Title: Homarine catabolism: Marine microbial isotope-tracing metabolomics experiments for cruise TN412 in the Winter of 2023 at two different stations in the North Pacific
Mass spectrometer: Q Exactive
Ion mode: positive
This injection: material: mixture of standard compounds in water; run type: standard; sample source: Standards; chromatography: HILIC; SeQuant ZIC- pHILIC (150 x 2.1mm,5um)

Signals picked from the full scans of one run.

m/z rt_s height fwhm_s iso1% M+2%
95.025 1224 2.4e4 68 - -
77.039 1226 6.5e4 5 - -
102.022 1228 2.3e5 6 - -
96.089 1231 8.1e4 197 - -
114.559 1231 2.5e4 18 - -
94.546 1232 1.1e5 26 - -
145.935 1232 2.5e4 81 - -
67.055 1232 2.4e4 87 - -
103.087 1233 8.0e4 6 - -
111.092 1233 3.8e4 16 - -
517.892 1233 2.6e4 9 - -
144.031 1233 2.5e4 18 - -
178.123 1233 2.5e4 154 - -
88.076 1234 2.3e5 32 - -
139.112 1234 2.5e4 36 - -
329.965 1234 2.5e4 71 - -
116.953 1235 3.3e4 21 - -
647.885 1237 2.5e4 30 - -
112.051 1238 3.7e4 72 - -
110.061 1238 2.5e4 16 - -
94.546 1238 9.8e4 49 - -
60.045 1240 2.4e5 4 - -
110.072 1241 9.9e4 134 - -
222.112 1241 2.7e4 28 - -
115.964 1241 2.6e4 20 - -
102.034 1242 9.8e4 119 - -
125.071 1242 6.7e4 124 - -
503.913 1242 2.5e4 17 - -
83.061 1243 2.4e5 36 6 -
85.077 1243 1.5e5 11 - -
119.082 1243 5.3e4 12 - -
87.092 1243 3.5e4 8 - -
77.039 1245 6.6e4 62 - -
117.989 1248 3.0e4 26 - -
134.071 1248 2.5e4 35 - -
497.919 1249 3.3e4 9 - -
517.892 1250 2.6e4 82 - -
171.102 1254 2.9e4 51 - -
267.977 1255 3.1e4 102 - -
69.045 1256 2.5e4 5 - -
